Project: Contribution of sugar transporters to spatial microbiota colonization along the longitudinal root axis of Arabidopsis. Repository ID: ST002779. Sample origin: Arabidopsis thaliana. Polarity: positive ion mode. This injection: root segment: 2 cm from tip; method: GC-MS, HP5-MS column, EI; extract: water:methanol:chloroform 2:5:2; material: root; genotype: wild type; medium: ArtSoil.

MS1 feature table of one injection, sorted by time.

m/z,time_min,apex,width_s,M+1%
129.069,21.88,1.1e4,2,15
305.137,21.88,9.9e3,2,-
318.144,21.88,7.4e3,2,-
189.073,21.88,7.2e3,2,-
319.150,21.88,6.4e3,2,-
243.118,21.88,6.2e3,2,-
103.056,21.88,6.2e3,2,14
265.106,21.88,6.0e3,2,-
523.249,21.88,5.5e3,2,48
271.113,21.88,4.5e3,2,27
129.035,21.88,4.4e3,2,-
293.136,21.88,4.2e3,2,33
169.065,21.88,4.1e3,2,-
343.150,21.88,3.7e3,2,-
539.243,21.88,3.7e3,2,49
147.172,21.88,3.1e3,4,-
331.147,21.88,3.0e3,2,-
291.122,21.88,3.0e3,2,-
593.252,21.88,2.7e3,2,57
320.147,21.88,2.4e3,2,-
156.004,21.88,2.3e3,34,-
190.077,21.88,2.1e3,2,-
230.111,21.89,1.1e4,2,-
133.043,21.89,4.4e3,1,-
306.139,21.89,4.1e3,2,-
143.051,21.89,3.1e3,2,15
117.035,21.89,2.6e3,2,-
328.026,21.89,2.4e3,2,-
324.983,21.91,3.2e3,10,-
327.021,21.92,7.1e3,17,-
217.090,21.94,3.6e3,2,-
328.031,21.94,2.4e3,3,-
343.027,21.96,3.2e3,10,-
217.086,21.96,2.8e3,2,-
329.027,22.00,2.4e3,8,-
217.083,22.01,2.9e3,2,-
354.161,22.04,5.3e3,2,-
417.036,22.04,2.4e3,1,-
399.002,22.04,2.4e3,3,-
450.203,22.04,2.0e3,3,-
503.098,22.04,1.5e4,2,47
295.097,22.04,1.0e4,2,30
267.001,22.04,9.8e3,5,28
415.031,22.04,7.5e3,2,41
217.089,22.04,6.3e3,2,-
369.115,22.04,6.0e3,2,38
400.982,22.04,5.8e3,2,-
281.193,22.04,3.1e3,3,-
398.997,22.04,2.9e3,2,37
284.045,22.04,2.5e3,3,-
577.114,22.04,2.2e3,2,-
401.979,22.04,2.1e3,3,-
339.034,22.04,2.1e3,2,-
149.051,22.05,8.1e3,58,-
342.013,22.05,7.8e3,12,-
324.982,22.05,5.3e3,124,34
328.027,22.05,2.5e3,2,-
403.023,22.05,2.3e3,1,-
266.018,22.05,2.0e3,24,-
331.149,22.07,2.9e3,1,-
169.065,22.07,8.6e3,2,18
271.112,22.07,7.4e3,2,26
243.118,22.07,6.2e3,2,26
191.087,22.07,5.8e3,2,-
319.152,22.07,4.0e3,1,33
117.034,22.07,3.7e3,2,-
364.159,22.07,2.0e3,1,-
129.069,22.07,4.7e3,2,-
204.096,22.07,4.7e3,3,-
129.035,22.07,3.6e3,2,-
189.068,22.07,2.8e3,2,-
205.099,22.07,2.5e3,2,-
157.065,22.07,2.3e3,2,-
103.055,22.08,3.0e3,2,-
343.023,22.08,3.4e3,2,-
195.047,22.08,2.0e3,4,-
328.024,22.10,2.5e3,3,-
191.085,22.11,2.7e3,6,-
96.080,22.11,2.7e3,2,-
61.010,22.11,3.1e3,3,-
343.027,22.14,3.3e3,8,-
192.992,22.15,4.2e3,16,-
329.030,22.17,2.4e3,2,-
269.034,22.18,2.4e3,4,26
328.024,22.18,2.9e3,7,-
129.069,22.20,2.2e3,2,-
218.110,22.20,2.2e3,2,-
217.092,22.21,3.0e3,22,-
343.032,22.21,2.8e3,3,-
346.080,22.21,3.0e3,20,-
192.991,22.22,4.4e3,1,23
343.027,22.24,3.1e3,2,-
403.036,22.27,2.4e3,14,-
96.996,22.27,2.0e3,17,-
343.029,22.28,2.9e3,2,-
269.035,22.29,2.4e3,4,-
343.030,22.33,2.9e3,1,-
269.035,22.33,2.1e3,2,-
403.038,22.34,2.2e3,4,-
96.996,22.35,2.0e3,5,-
195.051,22.36,2.1e3,2,-
329.026,22.37,2.8e3,13,-
328.023,22.37,2.8e3,6,-
269.036,22.37,2.5e3,3,-
255.013,22.40,3.1e3,28,24
329.028,22.41,2.5e3,2,-
328.024,22.42,2.9e3,1,-
221.080,22.44,8.2e3,2,25
162.967,22.44,2.5e3,34,-
210.025,22.44,2.1e3,7,-
295.098,22.45,3.8e3,1,34
369.114,22.45,3.1e3,2,-
269.031,22.45,2.0e3,2,-
329.028,22.45,2.8e3,2,-
266.015,22.45,2.1e3,9,-
328.023,22.46,2.8e3,3,-
403.033,22.46,2.7e3,17,-
269.036,22.46,2.4e3,4,-
343.024,22.48,3.5e3,11,-
192.992,22.49,4.6e3,21,-
228.102,22.51,2.0e3,2,-
217.095,22.51,2.8e3,3,-
129.061,22.51,2.3e3,2,-
207.155,22.54,3.8e3,32,-
191.999,22.54,2.5e3,60,-
133.056,22.55,4.3e3,2,-
119.083,22.55,2.9e3,2,17
328.025,22.55,2.8e3,2,-
162.967,22.56,2.8e3,61,-
329.025,22.56,2.7e3,7,-
197.074,22.56,2.6e3,64,-
328.019,22.59,2.7e3,2,-
328.026,22.61,3.0e3,4,-
268.024,22.61,2.0e3,2,-
192.993,22.62,4.3e3,1,-
217.090,22.62,4.3e3,3,-
361.162,22.62,2.7e3,3,-
406.075,22.63,2.5e3,44,-
403.035,22.64,2.4e3,11,-
155.059,22.64,2.3e3,1,-
195.046,22.64,2.0e3,8,-
329.029,22.66,2.6e3,2,-
343.027,22.66,3.7e3,10,-
207.156,22.67,3.5e3,6,-
210.026,22.67,2.0e3,13,-
192.990,22.68,4.8e3,3,-
217.087,22.68,2.4e3,4,-
328.023,22.68,3.0e3,4,-
162.966,22.71,2.6e3,2,-
195.050,22.72,2.2e3,1,-
327.021,22.73,9.2e3,40,-
328.028,22.74,3.1e3,2,-
329.027,22.74,2.8e3,9,-
332.059,22.74,2.2e3,25,-
195.047,22.74,2.0e3,3,-
504.099,22.75,5.5e3,3,-
329.027,22.75,2.9e3,22,-
284.045,22.75,2.1e3,10,-
503.099,22.75,1.0e4,3,-
267.002,22.75,8.5e3,43,-
343.020,22.75,5.5e3,3,-
505.097,22.75,4.1e3,2,32
369.115,22.75,3.7e3,2,-
416.030,22.75,2.5e3,3,-
399.001,22.75,2.1e3,4,-
147.171,22.75,2.0e3,30,-
358.062,22.75,2.0e3,3,-
296.097,22.75,2.0e3,2,-
295.098,22.75,6.1e3,2,-
400.982,22.75,3.9e3,3,-
269.033,22.76,2.7e3,6,-
268.013,22.76,2.1e3,2,-
210.027,22.77,2.0e3,17,-
403.035,22.79,2.8e3,15,-
343.030,22.81,3.3e3,2,-
269.036,22.81,2.5e3,6,-
192.993,22.83,4.7e3,12,-
268.019,22.83,2.4e3,5,-
197.072,22.83,2.3e3,2,-
403.032,22.83,2.5e3,2,-
217.094,22.84,2.3e3,5,-
327.021,22.85,9.0e3,13,-
343.027,22.85,3.6e3,6,-
217.090,22.85,2.2e3,2,-
192.991,22.86,4.5e3,4,-
328.029,22.88,2.9e3,2,-
191.999,22.92,2.9e3,45,-
297.130,22.92,4.1e3,2,29
328.025,22.93,3.2e3,5,-
268.017,22.94,2.2e3,5,-
250.985,22.95,2.1e3,14,-
80.045,22.95,2.0e3,38,-
403.034,22.95,2.5e3,6,-
343.025,22.96,3.9e3,6,-
266.015,22.97,2.1e3,3,-
255.013,22.98,3.3e3,8,-
328.029,23.00,3.0e3,2,-
332.059,23.00,2.1e3,9,-
210.026,23.01,2.2e3,11,-
269.035,23.01,2.7e3,12,-
327.022,23.03,9.1e3,5,-
328.023,23.04,3.0e3,2,-
195.047,23.04,2.1e3,9,-
266.017,23.04,2.0e3,7,-
192.991,23.08,4.9e3,4,-
328.025,23.10,3.5e3,10,-
329.030,23.13,3.0e3,5,-
269.036,23.16,2.8e3,7,-
135.112,23.16,4.5e3,2,-
472.400,23.16,1.3e4,2,39
105.067,23.16,7.8e3,2,-
95.084,23.16,7.6e3,2,-
91.052,23.16,7.3e3,3,-
121.098,23.16,6.8e3,2,-
133.098,23.16,5.7e3,2,-
342.321,23.16,5.3e3,2,-
109.099,23.16,4.3e3,2,-
160.121,23.16,3.7e3,2,-
457.376,23.16,3.6e3,2,37
71.084,23.16,3.4e3,2,-
173.128,23.16,3.3e3,2,-
130.074,23.16,3.3e3,2,-
203.174,23.16,2.6e3,2,-
97.099,23.16,2.6e3,2,14
217.188,23.16,2.4e3,3,24
146.104,23.16,2.3e3,2,-
155.084,23.16,2.2e3,2,-
343.328,23.17,1.8e4,2,26
129.070,23.17,1.8e4,2,-
367.328,23.17,9.4e3,2,34
145.098,23.17,7.3e3,2,-
81.068,23.17,7.1e3,2,12
119.083,23.17,6.7e3,2,-
107.083,23.17,6.2e3,2,-
255.205,23.17,6.1e3,2,24
93.068,23.17,5.1e3,2,-
159.113,23.17,5.1e3,3,-
131.081,23.17,5.0e3,2,-
143.084,23.17,4.2e3,2,-
163.144,23.17,3.8e3,2,18
261.253,23.17,3.6e3,2,28
213.159,23.17,3.5e3,2,-
120.090,23.17,3.5e3,2,-
117.066,23.17,3.3e3,2,-
149.128,23.17,3.2e3,2,16
123.113,23.17,2.9e3,2,14
148.115,23.17,2.4e3,2,-
217.190,23.17,2.4e3,2,24
175.143,23.17,2.2e3,2,-
157.098,23.17,2.2e3,2,-
106.073,23.17,2.0e3,2,-
161.129,23.17,4.8e3,2,-
67.053,23.17,3.7e3,2,-
83.084,23.17,3.0e3,2,13
177.159,23.17,2.0e3,2,18
69.069,23.17,3.4e3,3,-
258.112,23.19,6.4e3,2,29
217.097,23.19,3.8e3,2,-
257.104,23.19,3.0e3,2,-
159.065,23.19,2.9e3,2,14
232.108,23.20,2.4e3,2,-
195.045,23.20,2.2e3,4,-
207.155,23.21,3.5e3,2,-
329.027,23.21,2.9e3,6,-
328.023,23.24,3.1e3,2,-
266.015,23.24,2.0e3,4,-
221.079,23.25,6.7e3,3,25
267.004,23.25,5.7e3,1,-
343.026,23.25,3.9e3,16,-
295.097,23.25,2.9e3,2,-
369.114,23.25,2.6e3,3,-
210.025,23.25,2.0e3,8,-
268.017,23.30,2.0e3,12,-
192.000,23.30,2.2e3,3,-
332.057,23.30,2.0e3,10,-
343.029,23.32,3.0e3,2,-
346.080,23.33,3.4e3,215,-
195.045,23.34,2.0e3,3,-
266.015,23.34,2.0e3,8,-
250.986,23.35,2.0e3,11,-
213.159,23.35,8.8e3,2,-
96.997,23.35,2.4e3,113,-
295.233,23.35,2.2e3,2,-
133.098,23.36,1.5e4,2,17
159.113,23.36,1.4e4,2,-
105.067,23.36,1.3e4,2,-
119.083,23.36,1.3e4,2,-
379.327,23.36,1.2e4,2,29
95.083,23.36,1.0e4,2,-
67.053,23.36,8.0e3,2,12
351.297,23.36,7.8e3,2,-
109.099,23.36,7.3e3,2,-
97.099,23.36,7.1e3,2,11
215.174,23.36,6.2e3,2,25
173.128,23.36,5.9e3,2,-
157.098,23.36,5.7e3,2,-
343.235,23.36,5.2e3,2,-
117.067,23.36,4.8e3,2,-
254.194,23.36,4.7e3,2,-
469.376,23.36,4.6e3,2,38
372.276,23.36,4.4e3,2,33
185.128,23.36,4.2e3,2,-
123.114,23.36,4.2e3,2,16
211.143,23.36,4.2e3,2,-
120.089,23.36,4.0e3,2,-
160.119,23.36,3.8e3,2,-
271.236,23.36,3.7e3,2,-
155.084,23.36,3.6e3,2,-
187.144,23.36,3.5e3,2,21
146.103,23.36,3.5e3,2,-
228.181,23.36,3.3e3,2,-
283.234,23.36,3.2e3,2,31
241.188,23.36,3.1e3,2,-
344.243,23.36,2.9e3,2,-
214.164,23.36,2.8e3,2,-
132.088,23.36,2.8e3,2,-
71.084,23.36,2.8e3,3,-
240.181,23.36,2.4e3,2,-
96.089,23.36,2.3e3,2,-
243.205,23.36,2.3e3,2,26
144.089,23.36,2.3e3,2,-
353.312,23.36,2.2e3,2,-
137.129,23.36,2.2e3,2,-
217.189,23.36,2.1e3,2,-
94.074,23.36,2.1e3,2,-
295.236,23.36,2.1e3,2,-
225.158,23.36,2.0e3,2,-
69.068,23.36,1.4e4,2,10
147.109,23.36,1.4e4,2,17
145.098,23.36,1.3e4,2,-
91.053,23.36,1.3e4,2,-
253.189,23.36,1.1e4,2,-
93.068,23.36,1.0e4,2,-
107.083,23.36,9.9e3,2,-
355.327,23.36,8.9e3,2,28
131.081,23.36,8.4e3,2,-
121.098,23.36,7.3e3,2,-
143.083,23.36,7.0e3,2,-
161.128,23.36,6.4e3,2,18
282.227,23.36,6.0e3,2,-
354.320,23.36,5.6e3,2,-
135.112,23.36,5.2e3,2,-
130.073,23.36,5.1e3,2,-
199.143,23.36,4.9e3,2,-
257.219,23.36,4.5e3,2,30
281.217,23.36,4.2e3,1,-
171.113,23.36,4.2e3,2,-
149.128,23.36,4.1e3,2,14
352.302,23.36,4.0e3,2,-
343.026,23.36,3.9e3,9,-
158.104,23.36,3.5e3,2,-
201.158,23.36,3.3e3,2,24
189.160,23.36,3.2e3,2,-
239.173,23.36,3.1e3,2,-
267.205,23.36,2.9e3,2,-
197.124,23.36,2.8e3,2,-
175.144,23.36,2.7e3,2,-
106.073,23.36,2.4e3,2,-
212.150,23.36,2.3e3,2,-
229.188,23.36,2.3e3,2,-
163.143,23.36,2.2e3,1,-
353.309,23.36,2.1e3,2,-
115.051,23.36,2.0e3,2,-
342.228,23.36,2.0e3,1,-
227.174,23.36,3.4e3,2,-
269.036,23.36,2.9e3,13,-
169.099,23.36,2.8e3,2,-
92.058,23.36,2.1e3,2,-
128.058,23.36,2.0e3,2,-
255.012,23.37,3.7e3,29,23
268.015,23.37,2.2e3,4,-
162.968,23.39,2.2e3,1,-
192.991,23.40,4.8e3,22,-
328.024,23.41,3.4e3,12,-
327.021,23.42,9.6e3,27,-
195.047,23.42,2.1e3,4,-
266.017,23.43,2.2e3,5,-
343.033,23.44,3.1e3,1,-
192.991,23.46,4.8e3,5,-
269.035,23.49,2.7e3,2,-
266.015,23.49,2.0e3,2,-
268.016,23.50,2.0e3,6,-
250.988,23.51,2.0e3,3,-
328.026,23.52,3.5e3,8,-
223.079,23.54,2.3e3,3,-
369.114,23.55,2.7e3,3,41
267.002,23.55,7.3e3,38,-
295.097,23.55,4.6e3,3,-
332.058,23.55,2.2e3,19,-
416.030,23.55,2.1e3,8,-
221.080,23.55,1.5e4,3,24
503.097,23.55,7.3e3,3,49
225.039,23.55,4.4e3,200,-
192.994,23.55,4.3e3,3,-
400.983,23.55,3.1e3,4,39
266.016,23.55,2.2e3,11,-
343.024,23.56,4.3e3,12,-
266.018,23.56,2.1e3,3,-
195.046,23.57,2.2e3,2,-
327.962,23.57,2.0e3,4,-
